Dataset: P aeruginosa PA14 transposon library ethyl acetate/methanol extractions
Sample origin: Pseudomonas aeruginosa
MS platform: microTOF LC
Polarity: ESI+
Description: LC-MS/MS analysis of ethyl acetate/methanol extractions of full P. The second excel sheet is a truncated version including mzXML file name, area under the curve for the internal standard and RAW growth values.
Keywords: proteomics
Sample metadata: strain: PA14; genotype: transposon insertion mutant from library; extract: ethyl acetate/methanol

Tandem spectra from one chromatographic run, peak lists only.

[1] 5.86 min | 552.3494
# +++ [above 25% of base peak]
181.157, 211.132, 245.036, 357.189, 409.292
# ++ [5-25%]
93.068, 185.010, 305.130, 385.225, 411.196

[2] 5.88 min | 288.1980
# +++ [above 25% of base peak]
147.067, 175.062, 176.059, 186.057, 188.072, 198.090, 200.072, 286.181
# ++ [5-25%]
146.058, 174.054

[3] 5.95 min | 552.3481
# +++ [above 25% of base peak]
211.128, 357.186, 385.211, 409.289
# ++ [5-25%]
163.149, 171.139, 199.165, 200.172, 200.999, 239.165

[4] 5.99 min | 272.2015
# +++ [above 25% of base peak]
172.074, 184.076, 185.084, 270.183, 272.199
# ++ [5-25%]
73.031, 159.074, 160.074, 168.085, 200.078

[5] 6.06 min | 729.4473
# +++ [above 25% of base peak]
315.106, 437.326, 729.438
# ++ [5-25%]
221.030, 239.160, 250.161, 316.075, 531.270, 583.391, 584.386

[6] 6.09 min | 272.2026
# +++ [above 25% of base peak]
159.067, 172.078, 175.064, 270.182, 272.201
# ++ [5-25%]
168.082, 184.075, 185.080, 186.069, 188.080

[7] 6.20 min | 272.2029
# +++ [above 25% of base peak]
159.068, 172.076, 173.074, 175.064, 184.074, 270.182, 272.199
# ++ [5-25%]
160.071, 185.074, 187.093

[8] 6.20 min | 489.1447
# +++ [above 25% of base peak]
211.085
# ++ [5-25%]
100.023, 212.087, 234.105, 236.093, 237.103, 239.061, 250.104, 265.126, 266.125

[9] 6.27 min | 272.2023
# +++ [above 25% of base peak]
159.067, 160.070, 172.076, 175.056, 184.071, 198.081, 270.183
# ++ [5-25%]
155.083, 185.076, 186.081

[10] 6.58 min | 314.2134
# +++ [above 25% of base peak]
147.069, 159.067, 175.060, 176.063, 186.051, 200.069, 201.080, 213.076, 217.095, 312.198

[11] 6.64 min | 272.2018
# +++ [above 25% of base peak]
159.068, 270.183, 272.199
# ++ [5-25%]
160.069, 172.073, 175.058, 184.072, 185.083, 188.065
# + [below 5%]
146.055

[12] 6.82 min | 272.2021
# +++ [above 25% of base peak]
159.068, 184.074, 270.182, 272.201
# ++ [5-25%]
160.076, 172.078, 175.060, 185.083, 186.086, 198.090

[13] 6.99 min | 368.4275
# +++ [above 25% of base peak]
127.062, 142.157, 175.056

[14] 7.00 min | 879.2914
# +++ [above 25% of base peak]
471.106, 473.103
# ++ [5-25%]
116.053, 172.114, 173.115, 286.033, 472.105, 474.101
# + [below 5%]
288.030, 576.004

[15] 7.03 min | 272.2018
# +++ [above 25% of base peak]
159.069, 270.184, 272.201
# ++ [5-25%]
168.075, 172.078, 173.080, 175.061, 184.074, 185.079, 186.089

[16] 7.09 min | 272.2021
# +++ [above 25% of base peak]
159.064, 172.073, 184.072, 270.187, 272.199
# ++ [5-25%]
160.076, 168.083, 173.081, 175.060, 185.079

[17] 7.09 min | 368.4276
# +++ [above 25% of base peak]
368.424
# ++ [5-25%]
366.242
# + [below 5%]
188.066, 324.295

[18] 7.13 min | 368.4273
# +++ [above 25% of base peak]
368.423
# ++ [5-25%]
81.067, 96.086, 175.064, 213.085, 217.058, 234.027, 236.236, 270.185, 325.328

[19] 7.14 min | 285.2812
# +++ [above 25% of base peak]
175.062, 186.055, 188.070
# ++ [5-25%]
146.058, 159.067, 174.055, 187.059, 200.071, 202.091, 214.088

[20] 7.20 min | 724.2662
# +++ [above 25% of base peak]
667.199, 683.233, 684.237, 685.230
# ++ [5-25%]
359.047, 415.103, 433.115, 668.209, 669.208, 686.239

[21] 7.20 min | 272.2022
# +++ [above 25% of base peak]
159.068, 184.077, 185.079, 270.184, 272.199
# ++ [5-25%]
147.065, 172.077, 174.048, 175.062, 186.084

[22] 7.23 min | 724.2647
# +++ [above 25% of base peak]
683.233, 684.232, 685.230
# ++ [5-25%]
241.195, 359.051, 361.043, 667.197, 668.207, 669.198, 686.237

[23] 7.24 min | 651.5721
# +++ [above 25% of base peak]
115.086, 116.070, 260.164, 377.316, 395.328
# ++ [5-25%]
261.163, 351.300, 371.322, 378.305, 396.330

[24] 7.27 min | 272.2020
# +++ [above 25% of base peak]
159.067, 160.069, 172.074, 184.073, 185.081, 186.079, 198.093, 270.184
# ++ [5-25%]
173.079, 175.061

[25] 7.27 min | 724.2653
# +++ [above 25% of base peak]
683.227, 684.238, 685.231
# ++ [5-25%]
149.023, 241.195, 351.061, 415.109, 667.195, 668.208, 686.221

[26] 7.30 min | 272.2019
# +++ [above 25% of base peak]
159.067, 270.184, 272.200
# ++ [5-25%]
160.070, 172.078, 173.077, 175.061, 184.075, 185.081, 186.087

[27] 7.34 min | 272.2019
# +++ [above 25% of base peak]
159.065, 184.074, 185.081, 270.181, 272.200
# ++ [5-25%]
160.067, 172.076, 173.074, 186.064, 199.097

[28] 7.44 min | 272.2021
# +++ [above 25% of base peak]
159.070, 270.184, 272.199
# ++ [5-25%]
168.078, 172.075, 175.060, 184.072, 185.074, 186.087, 198.085

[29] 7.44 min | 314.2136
# +++ [above 25% of base peak]
175.059, 176.063, 188.066, 198.089, 216.100, 256.755, 312.189
# ++ [5-25%]
174.048, 192.062, 199.059

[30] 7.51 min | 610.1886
# +++ [above 25% of base peak]
239.092, 285.010, 299.061, 355.068, 356.068
# ++ [5-25%]
167.054, 266.998, 281.051, 357.060, 418.994

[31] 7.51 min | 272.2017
# +++ [above 25% of base peak]
159.065, 184.075, 185.086, 270.185, 272.201
# ++ [5-25%]
146.058, 160.069, 172.073, 182.091, 198.090

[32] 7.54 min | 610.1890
# +++ [above 25% of base peak]
167.053, 239.096, 285.008, 299.055, 355.067, 356.071
# ++ [5-25%]
149.047, 267.003, 281.050, 357.072

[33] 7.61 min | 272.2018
# +++ [above 25% of base peak]
159.066, 175.064, 184.075, 270.188, 272.200
# ++ [5-25%]
146.059, 169.086, 172.072, 173.071, 185.081

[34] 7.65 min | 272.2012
# +++ [above 25% of base peak]
270.183, 272.201
# ++ [5-25%]
159.067, 172.073, 173.079, 175.062, 175.123, 184.074, 185.078, 270.294

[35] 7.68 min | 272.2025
# +++ [above 25% of base peak]
184.076, 270.184, 272.203
# ++ [5-25%]
159.068, 172.073, 173.077, 175.067, 185.083, 186.089, 188.078

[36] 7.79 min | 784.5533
# +++ [above 25% of base peak]
122.096
# ++ [5-25%]
123.098, 124.087, 358.352, 495.266, 552.328, 607.393
# + [below 5%]
118.101, 143.062, 608.399

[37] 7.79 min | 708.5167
# +++ [above 25% of base peak]
439.204, 495.264, 496.267, 551.333, 552.331, 607.399, 608.400, 663.456
# ++ [5-25%]
383.135, 664.453

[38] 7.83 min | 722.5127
# +++ [above 25% of base peak]
495.263, 551.330, 607.393, 608.391, 685.439
# ++ [5-25%]
439.205, 440.204, 496.268, 552.344, 663.463

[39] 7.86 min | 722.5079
# +++ [above 25% of base peak]
439.196, 495.267, 496.268, 551.327, 552.329, 607.396, 608.387, 685.431
# ++ [5-25%]
440.208, 663.450

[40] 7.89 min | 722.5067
# +++ [above 25% of base peak]
495.268, 551.321, 607.391, 685.437
# ++ [5-25%]
439.206, 440.200, 496.265, 608.388, 663.437, 686.429

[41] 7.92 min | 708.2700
# +++ [above 25% of base peak]
495.265, 607.384, 667.236, 668.236, 669.230
# ++ [5-25%]
383.088, 439.194, 551.324, 651.211, 663.458

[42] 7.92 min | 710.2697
# +++ [above 25% of base peak]
439.194, 495.262, 551.324, 607.395, 667.232, 668.234, 669.231, 670.234
# ++ [5-25%]
383.116, 496.261

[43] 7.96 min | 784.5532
# +++ [above 25% of base peak]
122.098
# ++ [5-25%]
123.093, 124.089, 195.008, 439.210, 495.264, 551.339, 607.393, 663.452, 664.442

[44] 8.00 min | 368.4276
# +++ [above 25% of base peak]
368.428
# ++ [5-25%]
284.304
# + [below 5%]
275.938, 325.262, 366.314

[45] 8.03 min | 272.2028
# +++ [above 25% of base peak]
185.079, 270.183, 272.202
# ++ [5-25%]
156.077, 159.066, 168.085, 172.075, 173.085, 175.051, 184.074

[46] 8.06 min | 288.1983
# +++ [above 25% of base peak]
175.060, 186.053, 286.181
# ++ [5-25%]
146.060, 147.062, 159.066, 176.068, 183.063, 188.066, 202.087

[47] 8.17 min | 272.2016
# +++ [above 25% of base peak]
159.066, 184.075, 185.078, 270.186, 272.199
# ++ [5-25%]
158.066, 172.074, 186.088, 188.161, 198.085

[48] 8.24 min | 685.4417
# +++ [above 25% of base peak]
123.098, 228.088, 390.359, 395.311, 396.326, 471.125, 499.372, 585.449, 683.422

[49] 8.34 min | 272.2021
# +++ [above 25% of base peak]
159.064, 184.073, 270.181, 272.200
# ++ [5-25%]
132.082, 157.073, 169.085, 175.054, 185.086, 187.122

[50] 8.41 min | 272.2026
# +++ [above 25% of base peak]
159.068, 270.188, 272.201
# ++ [5-25%]
172.075, 184.076, 185.086
# + [below 5%]
133.088, 160.063, 168.082, 176.188

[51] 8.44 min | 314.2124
# +++ [above 25% of base peak]
314.210
# ++ [5-25%]
130.066, 160.068, 175.050, 185.965, 188.061, 213.076, 245.136, 269.264, 312.192

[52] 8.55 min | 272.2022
# +++ [above 25% of base peak]
159.068, 172.077, 270.182, 272.201
# ++ [5-25%]
156.077, 160.060, 184.075, 186.069, 187.061, 189.817
